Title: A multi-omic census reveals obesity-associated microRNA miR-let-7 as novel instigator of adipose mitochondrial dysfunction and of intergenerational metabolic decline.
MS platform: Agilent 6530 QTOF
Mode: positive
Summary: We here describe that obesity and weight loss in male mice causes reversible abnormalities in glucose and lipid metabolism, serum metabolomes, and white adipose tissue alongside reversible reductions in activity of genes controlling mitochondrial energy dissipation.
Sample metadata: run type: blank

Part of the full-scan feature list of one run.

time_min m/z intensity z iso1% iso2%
6.69 386.379 9.2e2 - - -
6.69 159.026 8.7e2 - - -
6.69 327.211 7.7e2 - - -
6.69 679.456 7.2e2 - - -
6.70 381.260 3.1e3 - - -
6.70 173.080 1.3e3 - - -
6.70 223.169 1.0e3 - - -
6.70 170.095 9.8e2 - - -
6.70 151.096 9.1e2 - - -
6.70 229.269 8.2e2 - - -
6.70 144.033 7.9e2 - - -
6.70 215.125 7.9e2 - - -
6.71 376.306 2.4e3 1 31 -
6.71 319.223 1.4e3 - - -
6.71 674.505 1.2e3 - - -
6.71 182.191 1.1e3 - - -
6.71 586.412 1.1e3 - - -
6.71 725.559 9.8e2 - - -
6.71 104.959 8.9e2 - - -
6.71 340.358 2.2e3 - - -
6.71 395.258 2.1e3 1 40 -
6.72 455.303 1.1e3 - - -
6.72 395.253 1.9e3 - - -
6.72 147.078 1.7e3 - - -
6.72 910.588 1.1e3 1 52 -
6.73 321.239 1.3e3 - - -
6.73 899.443 1.1e3 - - -
6.73 411.249 1.1e3 - - -
6.73 910.579 9.7e2 1 57 -
6.73 332.329 9.5e2 - - -
6.73 394.244 7.8e2 - - -
6.73 924.010 7.6e2 - - -
6.73 399.355 2.3e3 - - -
6.73 1034.748 2.1e3 1 64 -
6.73 331.194 1.8e3 - - -
6.73 388.391 1.3e3 - - -
6.73 864.508 1.2e3 1 54 -
6.73 330.261 9.2e2 - - -
6.73 751.397 9.1e2 - - -
6.74 331.199 1.7e3 - - -
6.74 746.440 1.5e3 1 62 -
6.74 335.217 1.4e3 - - -
6.74 367.240 1.2e3 - - -
6.74 327.220 1.1e3 - - -
6.74 430.916 8.1e2 - - -
6.75 358.258 2.2e3 - - -
6.75 281.245 1.6e3 - - -
6.75 136.053 1.3e3 - - -
6.75 261.134 1.2e3 - - -
6.75 147.109 8.8e2 - - -
6.75 459.276 8.7e2 - - -
6.75 346.255 8.2e2 - - -
6.75 108.081 7.4e2 - - -
6.75 900.446 7.2e2 - - -
6.76 351.214 1.9e3 - - -
6.76 703.572 1.9e3 - - -
6.76 355.266 1.6e3 - - -
6.76 329.223 1.2e3 - - -
6.76 360.337 1.1e3 - - -
6.76 309.128 9.2e2 - - -
6.76 229.270 8.9e2 - - -
6.76 457.164 8.5e2 - - -
6.76 521.264 7.6e2 - - -
6.77 145.077 3.5e3 - - -
6.77 314.272 8.1e2 - - -
6.77 172.097 7.3e2 - - -
6.77 211.168 7.3e2 - - -
6.77 486.427 1.5e3 - - -
6.77 411.246 1.2e3 - - -
6.77 304.297 8.5e2 - - -
6.78 261.130 1.3e3 - - -
6.78 704.575 1.0e3 - - -
6.78 203.145 9.9e2 - - -
6.78 924.014 8.1e2 - - -
6.78 343.371 7.9e2 - - -
6.78 455.309 1.4e3 1 38 -
6.78 775.553 9.7e2 - - -
6.79 124.087 1.3e3 - - -
6.79 422.323 1.2e3 - - -
6.79 426.309 9.3e2 - - -
6.79 205.143 8.8e2 - - -
6.79 102.083 7.8e2 - - -
6.79 394.246 9.1e2 - - -
6.79 672.479 7.7e2 - - -
6.80 341.268 1.0e3 - - -
6.80 294.185 9.0e2 - - -
6.80 360.342 8.8e2 - - -
6.80 328.386 7.4e2 - - -
6.80 273.167 1.2e3 - - -
6.80 295.159 1.2e3 - - -
6.80 861.608 9.9e2 - - -
6.80 147.110 9.4e2 - - -
6.80 894.485 8.3e2 - - -
6.81 386.395 1.6e3 - - -
6.81 178.123 1.4e3 - - -
6.81 411.252 1.3e3 - - -
6.81 314.267 1.1e3 - - -
6.81 482.219 8.3e2 - - -
6.81 171.068 7.3e2 - - -
6.82 417.301 1.4e3 - - -
6.82 391.282 1.4e3 - - -
6.82 447.344 1.3e3 - - -
6.82 331.206 8.3e2 - - -
6.82 409.220 7.8e2 - - -
6.82 281.249 1.5e3 - - -
6.82 455.302 1.4e3 - - -
6.82 543.235 1.0e3 - - -
6.82 238.177 7.9e2 - - -
6.82 369.249 7.8e2 - - -
6.83 319.222 1.9e3 - - -
6.83 407.210 1.1e3 - - -
6.83 481.244 9.4e2 - - -
6.83 321.234 1.1e3 - - -
6.83 353.340 1.1e3 - - -
6.83 538.273 8.5e2 - - -
6.84 116.107 1.2e3 - - -
6.84 704.581 9.0e2 - - -
6.84 257.302 1.2e3 - - -
6.84 430.909 9.1e2 - - -
6.85 352.338 2.6e3 - - -
6.85 335.223 1.1e3 - - -
6.85 255.229 9.7e2 - - -
6.85 341.363 9.4e2 - - -
6.85 426.327 9.3e2 - - -
6.85 215.123 8.0e2 - - -
6.85 217.105 2.1e3 - - -
6.86 422.327 1.7e3 - - -
6.86 329.202 8.2e2 - - -
6.86 379.259 7.9e2 - - -
6.86 340.361 2.5e3 - - -
6.86 922.542 1.8e3 1 43 -
6.86 223.990 1.1e3 - - -
6.86 104.038 8.3e2 - - -
6.87 804.484 2.0e3 1 45 27
6.87 359.237 1.3e3 - - -
6.87 136.054 1.3e3 - - -
6.87 766.530 1.0e3 - - -
6.87 805.480 9.8e2 1 54 -
6.87 304.176 7.6e2 - - -
6.88 145.079 3.2e3 - - -
6.88 395.254 1.2e3 - - -
6.88 809.439 9.8e2 - - -
6.88 968.619 9.8e2 1 64 -
6.88 722.509 8.0e2 1 60 -
6.88 197.153 1.1e3 - - -
6.88 459.275 7.4e2 - - -
6.89 124.087 2.0e3 - - -
6.89 315.195 1.8e3 - - -
6.89 968.632 1.1e3 - - -
6.89 353.336 1.1e3 - - -
6.89 64.103 9.6e2 - - -
6.89 900.443 9.3e2 - - -
6.89 327.197 1.2e3 - - -
6.89 102.083 8.4e2 - - -
6.89 678.470 8.2e2 - - -
6.89 397.250 8.2e2 - - -
6.89 387.261 7.4e2 - - -
6.90 314.272 1.1e3 - - -
6.90 644.457 1.1e3 1 54 -
6.90 341.280 1.0e3 - - -
6.90 360.342 9.0e2 - - -
6.90 393.246 3.2e3 1 28 -
6.90 409.228 1.1e3 - - -
6.90 281.245 9.9e2 - - -
6.90 400.413 9.0e2 - - -
6.91 297.242 1.7e3 - - -
6.91 371.260 1.5e3 - - -
6.91 716.122 9.9e2 - - -
6.91 407.206 9.5e2 - - -
6.91 725.555 9.4e2 - - -
6.91 171.069 8.9e2 - - -
6.91 205.145 7.6e2 - - -
6.91 217.105 2.9e3 - - -
6.91 263.077 2.8e3 - - -
6.91 319.225 2.4e3 - - -
6.91 959.966 2.3e3 1 28 -
6.91 159.026 1.2e3 - - -
6.91 136.056 1.1e3 - - -
6.91 279.229 7.9e2 - - -
6.91 1020.766 7.4e2 - - -
6.92 353.245 1.3e3 - - -
6.92 200.237 8.0e2 - - -
6.93 426.330 1.4e3 - - -
6.93 182.985 8.7e2 - - -
6.93 732.550 8.2e2 - - -
6.93 456.310 7.9e2 - - -
6.93 108.076 7.7e2 - - -
6.93 899.442 1.4e3 - - -
6.93 321.223 1.1e3 - - -
6.93 257.305 1.1e3 - - -
6.93 487.176 1.0e3 - - -
6.93 503.150 7.4e2 - - -
6.94 239.155 9.1e2 - - -
6.94 341.359 7.7e2 - - -
6.94 284.330 7.4e2 - - -
6.94 810.550 7.4e2 - - -
6.94 276.231 1.5e3 - - -
6.94 411.251 8.9e2 - - -
6.94 309.134 8.0e2 - - -
6.94 185.990 7.8e2 - - -
6.95 178.125 1.3e3 - - -
6.95 298.344 8.2e2 - - -
6.95 997.690 8.0e2 - - -
6.95 316.243 7.4e2 - - -
6.95 458.277 1.5e3 - - -
6.95 416.299 1.1e3 - - -
6.95 351.210 8.0e2 - - -
6.95 320.222 7.7e2 - - -
6.96 229.271 1.3e3 - - -
6.96 102.210 8.2e2 - - -
6.96 360.342 8.0e2 - - -
6.96 59.061 2.6e3 - - -
6.96 325.225 2.6e3 - - -
6.96 387.218 2.3e3 - - -
6.96 367.243 1.4e3 - - -
6.96 326.238 9.1e2 - - -
6.96 327.208 8.6e2 - - -
6.96 488.189 8.3e2 - - -
6.96 332.328 8.1e2 - - -
6.96 340.271 7.6e2 - - -
6.97 366.243 2.2e3 - - -
6.98 90.508 2.6e3 - - -
6.98 304.299 1.0e3 - - -
6.98 309.132 8.2e2 - - -
6.98 329.196 8.0e2 - - -
6.98 833.594 7.5e2 - - -
6.99 178.123 1.3e3 - - -
6.99 182.981 9.9e2 - - -
6.99 104.038 8.5e2 - - -
6.99 140.070 7.9e2 - - -
6.99 221.155 2.1e3 - - -
6.99 238.181 2.0e3 - - -
6.99 487.182 8.1e2 - - -
6.99 259.112 7.6e2 - - -
7.00 501.169 1.2e3 - - -
7.00 150.028 8.5e2 - - -
7.00 482.221 7.3e2 - - -
7.00 182.191 1.7e3 - - -
7.01 257.303 1.3e3 - - -
7.01 391.284 1.2e3 - - -
7.01 136.052 1.2e3 - - -
7.01 314.267 9.6e2 - - -
7.01 867.480 1.1e3 - - -
7.01 985.533 7.4e2 - - -
7.02 862.527 2.2e3 1 50 21
7.02 458.276 1.3e3 - - -
7.02 980.590 1.1e3 - - -
7.02 861.601 1.0e3 - - -
7.02 355.266 7.7e2 - - -
7.02 194.144 7.4e2 - - -
7.02 414.429 1.9e3 - - -
7.02 332.327 7.8e2 - - -
7.02 1020.772 7.3e2 - - -
7.03 337.226 1.4e3 - - -
7.03 722.499 9.7e2 - - -
7.03 894.498 8.1e2 - - -
7.04 443.305 1.9e3 - - -
7.04 91.506 1.4e3 - - -
7.04 249.183 1.3e3 - - -
7.04 440.355 1.4e3 - - -
7.04 455.304 1.3e3 - - -
7.04 281.246 1.2e3 - - -
7.04 393.249 1.1e3 - - -
7.04 407.204 9.3e2 - - -
7.05 200.234 1.0e3 - - -
7.05 525.326 7.5e2 - - -
7.05 141.959 1.5e3 - - -
7.05 102.085 9.4e2 - - -
7.05 459.275 7.6e2 - - -
7.05 271.150 7.5e2 - - -
7.06 291.253 2.8e3 - - -
7.06 243.133 1.8e3 - - -
7.06 401.285 1.5e3 - - -
7.06 182.984 1.4e3 - - -
7.06 173.078 1.1e3 - - -
7.06 331.207 9.6e2 - - -
7.06 355.271 8.6e2 - - -
7.06 894.482 8.5e2 - - -
7.06 369.243 7.4e2 - - -
7.06 396.332 1.9e3 - - -
7.06 314.252 1.5e3 - - -
7.06 159.024 1.3e3 - - -
7.06 269.208 9.8e2 - - -
7.06 135.003 9.7e2 - - -
7.06 309.277 9.3e2 - - -
7.06 427.290 8.3e2 - - -
7.06 397.327 7.9e2 - - -
7.07 335.276 2.0e3 - - -
7.07 392.170 1.8e3 - - -
7.07 104.107 1.6e3 - - -
7.07 144.035 1.6e3 - - -
7.07 341.282 1.1e3 - - -
7.07 327.194 9.5e2 - - -
7.07 298.348 9.3e2 - - -
7.07 183.989 8.9e2 - - -
7.07 339.274 8.2e2 - - -
7.07 448.343 7.9e2 - - -
7.07 100.156 3.0e3 - - -
7.07 337.225 1.6e3 - - -
7.07 430.915 9.8e2 - - -
7.07 107.967 9.1e2 - - -
7.08 263.080 1.9e3 1 19 -
7.08 136.054 1.3e3 - - -
7.08 238.179 1.2e3 - - -
7.08 90.938 8.4e2 - - -
7.08 694.139 7.6e2 - - -
7.09 319.223 1.3e3 - - -
7.09 722.503 1.1e3 - - -
7.09 131.162 9.1e2 - - -
7.09 279.226 8.9e2 - - -
7.09 128.150 8.7e2 - - -
7.09 351.201 8.6e2 - - -
7.09 459.282 7.6e2 - - -
7.09 102.082 8.8e2 - - -
7.10 487.172 8.2e2 - - -
7.10 195.124 1.6e3 - - -
7.10 501.165 1.4e3 - - -
7.10 209.151 1.1e3 - - -
7.10 405.299 1.0e3 - - -
7.10 702.494 8.4e2 - - -
7.10 395.249 8.1e2 - - -
7.11 243.136 1.4e3 - - -
7.11 383.201 1.1e3 - - -
7.11 261.133 1.8e3 - - -
7.11 309.129 8.7e2 - - -
7.11 341.357 8.6e2 - - -
7.11 271.155 8.1e2 - - -
7.12 273.168 1.3e3 - - -
7.12 831.425 9.2e2 - - -
7.12 365.137 3.3e3 1 25 -
7.12 343.159 1.1e3 - - -
7.12 481.246 8.1e2 - - -
7.13 417.298 2.7e3 - - -
7.13 258.244 2.0e3 - - -
7.13 162.907 1.5e3 - - -
7.13 163.075 1.0e3 - - -
7.13 484.380 7.2e2 - - -
7.14 351.195 1.3e3 - - -
7.14 238.183 9.7e2 - - -
7.14 331.262 1.0e3 - - -
7.14 766.524 9.6e2 - - -
7.14 565.321 7.5e2 - - -
7.15 664.460 1.2e3 - - -
7.15 171.073 7.8e2 - - -
7.15 65.020 1.4e3 - - -
7.15 360.340 1.0e3 - - -
7.16 678.473 1.0e3 1 60 -
7.16 1038.634 8.9e2 - - -
7.16 392.168 7.7e2 - - -
7.16 434.203 7.3e2 - - -
7.16 831.414 1.3e3 1 56 -
7.16 620.434 9.1e2 - - -
7.16 173.079 8.5e2 - - -
7.17 399.250 3.2e3 - - -
7.17 368.423 1.3e3 - - -
7.17 435.337 8.3e2 - - -
7.17 149.123 7.5e2 - - -
7.17 145.079 3.1e3 - - -
7.17 576.411 1.2e3 - - -
7.17 418.301 9.8e2 - - -
7.17 925.517 9.4e2 - - -
7.17 448.352 8.3e2 - - -
7.18 920.569 1.7e3 1 66 -
7.18 195.126 1.1e3 - - -
7.18 407.212 8.3e2 - - -
7.18 332.325 7.9e2 - - -
7.18 458.282 1.4e3 - - -
7.18 124.087 1.4e3 - - -
7.18 766.533 1.1e3 - - -
7.18 459.272 8.7e2 - - -
7.18 997.690 8.7e2 - - -
7.19 455.309 1.5e3 - - -
7.19 528.409 1.3e3 - - -
7.19 150.026 1.1e3 - - -
7.19 481.241 8.5e2 - - -
7.19 194.148 7.5e2 - - -
7.20 441.529 9.1e2 - - -
7.20 102.080 7.8e2 - - -
7.20 355.274 7.3e2 - - -
7.20 484.385 2.1e3 - - -
7.20 488.355 1.3e3 - - -
7.21 440.358 3.5e3 - - -
7.21 444.331 1.9e3 - - -
7.21 257.301 1.5e3 - - -
7.21 400.300 1.3e3 - - -
7.21 896.464 1.0e3 1 70 -
7.21 489.347 8.2e2 - - -
7.21 147.115 7.8e2 - - -
7.21 894.484 7.5e2 - - -
7.21 422.321 2.2e3 - - -
7.21 445.312 2.0e3 - - -
7.21 449.291 1.2e3 - - -
7.21 284.330 9.6e2 - - -
7.21 362.924 9.1e2 - - -
7.22 743.419 1.9e3 - - -
7.22 335.277 1.5e3 - - -
7.22 291.254 1.4e3 - - -
7.22 151.097 7.4e2 - - -
7.22 846.499 7.3e2 - - -
7.22 406.279 3.2e3 - - -
